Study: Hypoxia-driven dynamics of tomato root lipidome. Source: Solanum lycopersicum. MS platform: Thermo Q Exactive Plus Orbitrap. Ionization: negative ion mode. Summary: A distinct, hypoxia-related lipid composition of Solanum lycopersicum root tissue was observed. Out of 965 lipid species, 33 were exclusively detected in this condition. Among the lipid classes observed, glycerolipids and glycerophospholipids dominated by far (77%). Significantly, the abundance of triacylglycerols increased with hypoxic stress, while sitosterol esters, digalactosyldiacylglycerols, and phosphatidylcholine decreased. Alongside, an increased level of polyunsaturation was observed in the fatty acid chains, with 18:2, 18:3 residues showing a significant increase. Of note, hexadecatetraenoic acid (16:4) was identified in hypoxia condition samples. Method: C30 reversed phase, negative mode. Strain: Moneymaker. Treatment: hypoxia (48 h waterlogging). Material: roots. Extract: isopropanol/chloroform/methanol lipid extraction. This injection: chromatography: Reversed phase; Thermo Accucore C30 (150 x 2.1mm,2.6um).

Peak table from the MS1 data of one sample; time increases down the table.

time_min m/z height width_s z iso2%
12.34 200.851 8.9e4 13 - -
12.34 754.539 8.7e4 10 1 -
12.34 614.501 8.2e4 13 1 -
12.34 257.908 8.0e4 13 - -
12.34 629.127 8.0e4 18 1 -
12.34 261.914 7.5e4 16 - -
12.34 146.938 7.0e4 21 - -
12.34 161.893 5.8e4 30 - -
12.34 682.487 5.8e4 13 - -
12.36 142.928 5.7e5 6 - -
12.36 100.925 4.5e5 6 1 -
12.36 688.484 8.7e4 18 - -
12.36 115.941 8.0e4 35 - -
12.36 578.419 7.7e4 14 1 -
12.36 338.858 7.5e4 14 - -
12.36 180.973 6.1e4 24 - -
12.39 750.507 2.3e5 8 1 17
12.39 159.893 1.2e5 19 - -
12.39 112.981 1.2e5 17 - -
12.39 728.479 9.0e4 13 1 -
12.39 207.139 7.8e4 24 - -
12.39 705.472 7.3e4 15 - -
12.39 798.530 5.8e4 13 1 -
12.39 158.892 5.7e4 26 - -
12.39 206.883 5.4e4 18 - -
12.42 602.483 1.1e5 8 1 -
12.42 193.931 6.6e4 28 - -
12.42 706.475 5.6e4 13 - -
12.47 790.551 1.9e5 17 1 -
12.52 766.546 7.0e4 4 - -
12.52 795.502 5.6e4 8 - -
12.58 976.491 5.2e4 17 - -
12.62 827.646 5.5e4 12 - -
12.62 975.491 7.4e4 19 - -
12.62 754.504 7.2e4 15 1 -
12.62 767.550 6.7e4 6 - -
12.65 766.541 7.6e4 6 - -
12.65 825.795 5.3e4 9 - -
12.67 690.508 9.7e4 17 1 -
12.68 719.488 1.6e5 14 1 -
12.73 935.520 1.3e5 8 1 -
12.73 947.595 1.1e5 8 1 -
12.73 889.531 1.0e5 10 1 -
12.75 856.525 1.3e5 8 1 23
12.75 578.420 1.3e5 10 1 -
12.75 772.517 8.6e4 21 - -
12.78 910.455 5.3e4 6 1 -
12.81 741.472 2.0e5 23 1 -
12.81 715.456 1.5e5 16 1 -
12.81 657.450 1.2e5 22 1 -
12.81 767.488 9.0e4 6 1 -
12.81 115.880 6.1e4 34 - -
12.81 159.029 5.7e4 65 - -
12.81 159.041 5.6e4 13 - -
12.84 814.562 1.5e5 11 1 19
12.84 158.981 7.8e4 22 - -
12.84 341.857 6.6e4 16 - -
12.84 112.988 5.3e4 15 - -
12.86 859.535 3.0e5 14 1 21
12.86 840.546 2.4e5 14 1 18
12.86 726.551 2.4e5 11 1 11
12.86 148.938 9.6e4 178 - -
12.86 762.531 6.3e4 18 - -
12.89 767.532 3.7e5 8 1 17
12.89 790.552 1.4e5 14 - -
12.89 158.968 9.1e4 23 - -
12.89 127.039 9.0e4 19 - -
12.89 872.484 6.9e4 8 1 -
12.89 115.915 6.4e4 21 - -
12.91 113.023 1.8e5 8 - -
12.91 122.023 1.3e5 83 - -
12.91 158.981 9.2e4 37 - -
12.91 497.346 8.4e4 10 - -
12.91 159.039 8.0e4 34 - -
12.91 115.959 7.0e4 13 - -
12.91 115.924 6.9e4 42 - -
12.91 342.855 6.7e4 16 - -
12.91 437.206 5.8e4 11 - -
12.94 429.359 1.7e5 14 1 -
12.97 258.901 5.4e5 11 - -
12.97 212.910 4.2e5 13 - -
12.97 200.858 2.6e5 11 - -
12.97 259.901 1.2e5 10 - -
12.97 643.179 1.1e5 14 1 27
12.97 483.278 8.9e4 13 - -
12.97 173.925 8.3e4 19 - -
12.97 718.473 7.8e4 13 1 -
12.97 336.856 5.6e4 11 - -
12.99 134.893 4.5e5 14 - -
12.99 951.235 3.3e5 8 1 87
12.99 136.890 1.8e5 10 - -
12.99 135.894 6.4e4 15 - -
12.99 157.900 6.4e4 19 - -
12.99 313.079 6.2e4 12 - -
13.05 604.495 2.5e5 11 1 -
13.05 838.435 1.1e5 16 - -
13.08 830.570 1.1e5 18 1 -
13.10 707.487 1.0e5 9 1 -
13.12 561.523 1.2e5 12 1 -
13.12 839.435 6.6e4 16 - -
13.14 845.428 2.1e5 16 1 19
13.15 831.530 1.3e5 8 1 -
13.17 760.558 2.3e5 13 1 11
13.17 887.439 1.3e5 16 1 25
13.17 886.439 6.7e4 16 - -
13.17 739.153 6.0e4 12 - -
13.20 852.576 9.6e4 15 1 -
13.22 767.531 1.0e5 11 1 -
13.22 112.980 7.9e4 13 - -
13.22 842.429 7.6e4 15 1 -
13.22 628.499 5.2e4 6 1 -
13.24 598.506 4.4e5 12 1 -
13.24 781.632 6.8e4 9 - -
13.24 115.915 5.9e4 14 - -
13.27 113.023 1.8e5 14 - -
13.27 666.493 1.2e5 7 1 -
13.27 752.536 8.2e4 11 - -
13.29 756.519 4.7e5 12 1 10
13.32 596.490 2.3e5 14 1 -
13.32 710.466 2.1e5 10 1 -
13.32 771.518 1.0e5 15 - -
13.35 146.922 3.1e5 95 - -
13.35 113.023 1.8e5 14 - -
13.35 664.478 1.2e5 10 1 -
13.40 707.488 1.1e5 15 - -
13.42 835.559 1.2e5 12 1 -
13.42 824.547 6.6e4 12 1 -
13.42 704.524 5.2e4 15 - -
13.47 859.535 5.1e5 12 1 13
13.47 756.564 2.2e5 9 1 -
13.47 112.945 1.3e5 20 - -
13.47 870.541 7.5e4 12 1 -
13.50 776.545 3.7e5 15 1 13
13.52 798.529 2.7e5 12 1 -
13.52 721.504 1.0e5 16 1 -
13.55 683.466 4.2e5 23 - -
13.55 112.980 1.6e5 25 - -
13.55 114.989 1.3e5 38 - -
13.55 127.039 1.1e5 40 - -
13.55 680.488 8.0e4 13 1 -
13.55 840.472 7.2e4 10 - -
13.55 294.180 6.9e4 24 - -
13.55 685.473 5.5e4 25 - -
13.58 113.023 2.2e5 16 - -
13.58 873.551 9.6e4 10 1 -
13.58 118.931 9.0e4 25 - -
13.58 159.038 8.3e4 14 - -
13.58 112.998 6.6e4 27 - -
13.61 772.514 4.6e5 15 1 11
13.61 739.541 2.4e5 13 - -
13.61 484.250 9.7e4 10 - -
13.61 737.548 6.2e4 16 - -
13.61 439.252 5.8e4 10 - -
13.61 335.856 5.8e4 18 - -
13.63 786.574 1.9e5 13 1 16
13.63 112.946 1.6e5 17 - -
13.63 112.988 1.4e5 35 - -
13.63 781.548 1.1e5 10 1 -
13.63 115.915 9.8e4 16 - -
13.63 210.916 5.6e4 21 - -
13.63 257.908 5.2e4 25 - -
13.66 114.933 5.0e5 28 - -
13.66 793.515 3.6e5 13 1 14
13.66 121.028 2.8e5 328 1 -
13.66 684.470 1.9e5 25 - -
13.66 112.981 1.4e5 33 - -
13.66 158.968 1.4e5 22 - -
13.66 101.923 1.1e5 22 - -
13.66 709.482 1.0e5 27 1 -
13.66 181.086 1.0e5 111 - -
13.66 693.451 8.2e4 24 - -
13.66 206.972 7.4e4 32 - -
13.66 629.127 7.3e4 11 1 -
13.66 274.896 6.6e4 18 - -
13.66 116.887 6.2e4 28 - -
13.66 111.007 6.1e4 72 - -
13.66 115.925 5.6e4 21 - -
13.66 261.914 5.4e4 22 - -
13.66 900.552 5.3e4 13 1 -
13.68 784.514 3.9e5 11 1 22
13.68 100.925 3.8e5 24 - -
13.68 145.930 3.3e5 27 - -
13.68 764.524 2.6e5 10 1 -
13.68 199.850 2.3e5 18 - -
13.68 131.914 2.1e5 33 - -
13.68 118.935 1.5e5 24 - -
13.68 336.856 1.2e5 18 - -
13.68 256.906 1.1e5 18 - -
13.68 221.878 1.1e5 46 - -
13.68 158.911 1.0e5 16 - -
13.68 160.892 1.0e5 23 - -
13.68 115.880 9.7e4 16 - -
13.68 653.512 8.5e4 13 - -
13.68 999.626 7.9e4 13 - -
13.68 551.199 6.7e4 20 - -
13.68 417.876 6.3e4 13 - -
13.68 193.931 6.1e4 128 - -
13.68 144.916 5.5e4 18 - -
13.68 144.867 5.4e4 13 - -
13.68 770.535 5.2e4 13 - -
